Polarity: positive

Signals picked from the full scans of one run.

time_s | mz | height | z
434 | 112.518 | 9.1e0 | -
435 | 171.992 | 1.7e1 | -
435 | 126.960 | 7.1e0 | -
435 | 199.984 | 9.1e0 | -
436 | 141.959 | 4.4e1 | -
436 | 154.991 | 2.0e1 | -
436 | 143.956 | 1.7e1 | -
436 | 159.959 | 1.4e1 | -
436 | 139.991 | 1.8e1 | -
437 | 145.928 | 1.3e1 | -
437 | 100.508 | 1.4e1 | -
439 | 135.085 | 1.4e1 | -
441 | 145.933 | 1.7e1 | -
442 | 139.986 | 2.3e1 | -
442 | 115.963 | 1.3e1 | -
442 | 100.510 | 2.2e1 | -
443 | 111.521 | 1.3e1 | -
444 | 226.179 | 2.7e1 | -
444 | 143.959 | 1.1e1 | -
445 | 149.954 | 7.0e0 | -
445 | 169.981 | 2.2e1 | -
445 | 112.962 | 2.2e1 | -
445 | 241.880 | 1.6e1 | -
445 | 100.011 | 7.1e0 | -
446 | 141.963 | 4.8e1 | -
447 | 171.995 | 1.5e1 | -
448 | 599.172 | 7.1e0 | -
448 | 143.966 | 1.3e1 | -
449 | 111.983 | 2.7e1 | -
449 | 101.071 | 7.1e0 | -
450 | 110.018 | 2.7e1 | -
450 | 100.507 | 1.6e1 | -
450 | 154.991 | 2.6e1 | -
450 | 102.013 | 1.6e1 | -
451 | 159.966 | 1.5e1 | -
451 | 140.959 | 8.1e0 | -
451 | 113.014 | 8.1e0 | -
452 | 323.082 | 3.8e1 | -
452 | 171.992 | 1.6e1 | -
453 | 283.061 | 2.4e1 | -
453 | 145.929 | 1.7e1 | -
453 | 147.118 | 5.2e1 | -
453 | 238.062 | 2.4e1 | -
453 | 130.008 | 1.5e1 | -
454 | 111.986 | 2.0e1 | -
455 | 135.117 | 3.1e1 | -
455 | 131.087 | 8.1e0 | -
456 | 720.405 | 4.2e1 | -
456 | 376.305 | 3.4e1 | -
456 | 768.305 | 1.5e1 | -
456 | 283.248 | 9.1e0 | -
456 | 521.289 | 6.1e0 | -
456 | 712.402 | 5.1e1 | -
456 | 683.466 | 4.9e1 | -
456 | 389.165 | 4.8e1 | -
456 | 167.144 | 4.0e1 | -
456 | 348.272 | 3.8e1 | -
456 | 596.299 | 3.2e1 | -
456 | 1100.544 | 3.2e1 | -
456 | 721.396 | 2.5e1 | 1
456 | 107.083 | 1.4e1 | -
456 | 305.096 | 1.0e1 | -
456 | 885.453 | 7.1e0 | -
457 | 267.065 | 5.3e1 | -
457 | 481.309 | 4.3e1 | -
457 | 301.257 | 2.5e1 | -
457 | 151.112 | 2.2e1 | -
457 | 363.284 | 1.4e1 | -
457 | 268.075 | 1.2e1 | -
458 | 143.959 | 1.0e1 | -
459 | 169.979 | 1.7e1 | -
460 | 140.993 | 9.1e0 | -
460 | 130.964 | 5.0e1 | -
460 | 111.983 | 2.7e1 | -
461 | 297.117 | 8.6e0 | -
462 | 273.083 | 4.3e1 | -
462 | 119.086 | 3.5e1 | -
462 | 135.116 | 3.5e1 | -
462 | 452.218 | 2.9e1 | -
462 | 308.134 | 1.6e1 | -
463 | 133.099 | 3.6e1 | -
463 | 536.147 | 2.0e1 | -
463 | 105.069 | 1.7e1 | -
463 | 538.158 | 1.3e1 | -
463 | 115.076 | 7.1e0 | -
463 | 137.132 | 3.5e1 | -
463 | 123.080 | 1.3e1 | -
463 | 386.010 | 8.1e0 | -
464 | 100.506 | 1.5e1 | -
464 | 111.520 | 1.3e1 | -
465 | 186.957 | 5.2e1 | -
465 | 117.963 | 1.1e1 | -
466 | 171.993 | 1.8e1 | -
466 | 115.965 | 2.1e1 | -
466 | 117.937 | 9.2e0 | -
467 | 100.509 | 1.9e1 | -
467 | 112.015 | 4.4e1 | -
467 | 149.956 | 8.1e0 | -
468 | 158.007 | 2.6e1 | -
468 | 112.517 | 1.0e1 | -
468 | 142.961 | 7.2e0 | -
470 | 110.021 | 2.4e1 | -
470 | 169.978 | 2.1e1 | -
470 | 130.011 | 1.5e1 | -
471 | 258.880 | 1.3e1 | -
472 | 112.954 | 1.1e1 | -
473 | 112.013 | 3.8e1 | -
473 | 111.519 | 1.4e1 | -
474 | 156.969 | 2.0e1 | -
474 | 128.955 | 5.3e1 | -
474 | 139.990 | 2.1e1 | -
475 | 141.961 | 5.0e1 | -
475 | 682.265 | 4.1e1 | -
475 | 110.018 | 2.8e1 | -
475 | 100.013 | 7.1e0 | -
476 | 680.273 | 5.0e1 | -
476 | 679.264 | 4.1e1 | -
476 | 684.258 | 2.5e1 | -
476 | 621.232 | 8.1e0 | -
476 | 602.351 | 4.2e1 | -
476 | 505.276 | 4.1e1 | -
476 | 102.016 | 1.5e1 | -
476 | 661.229 | 7.1e0 | -
477 | 100.511 | 1.6e1 | -
477 | 145.932 | 8.7e0 | -
477 | 513.278 | 5.2e1 | -
477 | 607.297 | 5.0e1 | 1
477 | 514.289 | 2.0e1 | -
477 | 112.957 | 1.5e1 | -
478 | 302.253 | 3.3e1 | -
478 | 312.118 | 2.6e1 | -
478 | 273.220 | 1.3e1 | -
478 | 605.287 | 1.2e1 | -
478 | 126.952 | 8.1e0 | -
478 | 312.627 | 8.1e0 | -
478 | 485.288 | 2.6e1 | -
478 | 609.285 | 2.2e1 | -
478 | 511.272 | 1.4e1 | -
479 | 565.307 | 2.6e1 | -
479 | 117.962 | 8.1e0 | -
479 | 154.995 | 1.9e1 | -
480 | 241.882 | 1.5e1 | -
481 | 117.934 | 9.1e0 | -
483 | 100.509 | 1.7e1 | -
483 | 112.512 | 8.2e0 | -
485 | 602.344 | 1.5e1 | -
485 | 102.022 | 1.1e1 | -
485 | 100.008 | 7.1e0 | -
485 | 301.250 | 3.6e1 | -
485 | 158.001 | 3.3e1 | -
486 | 154.992 | 2.6e1 | -
487 | 184.992 | 1.2e1 | -
487 | 165.991 | 8.1e0 | -
488 | 115.967 | 2.0e1 | -
488 | 117.964 | 1.0e1 | -
488 | 113.016 | 9.1e0 | -
488 | 156.970 | 1.7e1 | -
489 | 184.986 | 1.8e1 | -
489 | 113.016 | 9.1e0 | -
489 | 158.004 | 2.8e1 | -
489 | 149.025 | 1.8e1 | -
490 | 241.889 | 2.2e1 | -
490 | 171.997 | 1.9e1 | -
491 | 130.006 | 1.4e1 | -
492 | 101.072 | 8.1e0 | -
492 | 113.013 | 8.1e0 | -
493 | 112.518 | 9.1e0 | -
493 | 100.013 | 9.1e0 | -
493 | 126.959 | 8.4e0 | -
494 | 112.961 | 1.7e1 | -
494 | 102.010 | 1.1e1 | -
494 | 110.017 | 3.1e1 | -
494 | 115.965 | 2.6e1 | -
494 | 100.008 | 8.1e0 | -
496 | 117.933 | 1.1e1 | -
496 | 141.960 | 5.2e1 | -
497 | 159.968 | 1.3e1 | -
497 | 176.979 | 7.2e0 | -
497 | 112.016 | 4.7e1 | -
497 | 111.521 | 1.5e1 | -
498 | 130.007 | 1.7e1 | -
498 | 229.195 | 1.1e1 | -
498 | 193.152 | 1.0e1 | -
498 | 112.956 | 1.0e1 | -
498 | 250.179 | 9.1e0 | -
498 | 114.965 | 9.1e0 | -
499 | 258.887 | 1.0e1 | -
500 | 228.196 | 5.1e1 | -
500 | 115.962 | 2.1e1 | -
500 | 117.937 | 1.0e1 | -
500 | 137.984 | 9.1e0 | -
500 | 165.994 | 8.1e0 | -
501 | 141.963 | 4.6e1 | -
502 | 169.978 | 2.4e1 | -
502 | 111.518 | 1.7e1 | -
502 | 113.015 | 8.1e0 | -
502 | 211.165 | 7.1e0 | -
502 | 171.995 | 1.9e1 | -
503 | 112.516 | 8.1e0 | -
503 | 154.986 | 2.9e1 | -
